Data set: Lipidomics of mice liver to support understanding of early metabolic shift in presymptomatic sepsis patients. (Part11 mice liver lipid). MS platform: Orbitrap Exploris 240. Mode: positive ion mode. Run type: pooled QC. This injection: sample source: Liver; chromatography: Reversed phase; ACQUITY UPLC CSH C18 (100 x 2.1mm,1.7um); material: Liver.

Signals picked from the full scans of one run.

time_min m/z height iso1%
13.20 799.590 7.2e5 61
13.20 1082.302 7.1e5 -
13.20 781.577 7.0e5 91
13.20 1027.284 6.9e5 82
13.20 1134.256 6.7e5 107
13.20 733.543 6.5e5 -
13.20 719.535 6.4e5 -
13.20 798.087 5.9e5 -
13.20 662.496 5.8e5 -
13.20 752.431 5.7e5 -
13.20 934.682 5.6e5 -
13.20 810.846 5.6e5 -
13.20 1026.282 5.5e5 -
13.20 890.656 5.4e5 -
13.20 740.221 4.6e5 122
13.20 778.197 4.5e5 -
13.20 749.549 4.3e5 -
13.20 757.557 4.2e5 145
13.20 856.635 4.0e5 -
13.20 440.358 2.8e5 -
13.21 768.552 1.2e6 73
13.21 790.702 1.2e6 -
13.21 801.589 1.2e6 -
13.21 1012.267 1.1e6 87
13.21 592.566 1.1e6 -
13.21 968.210 1.0e6 -
13.21 766.939 1.0e6 -
13.21 803.590 9.1e5 -
13.21 967.210 8.9e5 -
13.21 779.823 8.4e5 -
13.21 720.536 7.8e5 -
13.21 838.618 7.7e5 -
13.21 726.534 6.5e5 -
13.21 692.619 6.3e5 -
13.21 614.548 6.2e5 -
13.21 825.355 6.1e5 -
13.21 777.071 6.0e5 -
13.21 618.582 5.9e5 -
13.21 907.667 5.8e5 -
13.21 526.431 5.6e5 -
13.21 762.560 5.3e5 73
13.21 767.191 5.3e5 -
13.21 818.226 5.3e5 -
13.21 801.713 5.0e5 -
13.21 765.313 4.9e5 -
13.21 814.348 4.7e5 -
13.21 756.308 4.0e5 -
13.21 361.366 3.6e5 -
13.22 624.236 1.1e6 55
13.22 1260.034 9.1e5 103
13.22 792.457 8.1e5 -
13.22 861.631 7.8e5 -
13.22 781.824 7.7e5 -
13.22 799.715 7.3e5 -
13.22 794.458 7.2e5 -
13.22 805.467 7.0e5 -
13.22 799.838 6.8e5 -
13.22 825.606 6.7e5 -
13.22 1058.259 6.6e5 86
13.22 747.059 6.6e5 -
13.22 601.519 6.1e5 -
13.22 785.453 5.5e5 -
13.22 1111.322 5.5e5 -
13.22 714.527 5.2e5 -
13.22 830.734 5.0e5 -
13.22 720.872 4.5e5 -
13.22 830.858 4.3e5 -
13.24 812.595 8.9e5 -
13.24 807.094 6.6e5 -
13.24 798.259 5.4e5 -
13.24 794.334 5.2e5 -
13.24 718.532 5.2e5 -
13.24 819.852 4.8e5 -
13.24 827.108 4.4e5 -
13.24 697.655 3.2e5 -
13.25 817.604 7.0e5 156
13.25 776.574 6.6e5 -
13.25 796.086 6.6e5 -
13.25 794.084 6.6e5 95
13.25 892.662 6.4e5 -
13.25 806.968 6.4e5 -
13.25 1204.778 6.0e5 89
13.25 775.947 5.9e5 -
13.25 759.894 5.7e5 -
13.25 788.706 5.5e5 -
13.25 482.405 4.7e5 -
13.25 750.219 4.5e5 -
13.25 781.325 4.3e5 -
13.25 845.496 2.8e5 -
13.26 763.439 5.6e5 -
13.26 770.816 5.3e5 -
13.26 1126.084 4.9e5 -
13.26 743.660 4.5e5 -
13.26 783.202 4.5e5 -
13.26 737.215 4.5e5 -
13.26 904.074 3.5e5 -
13.27 799.669 2.0e6 48
13.27 766.572 9.9e5 -
13.27 783.453 7.4e5 -
13.27 834.615 7.4e5 -
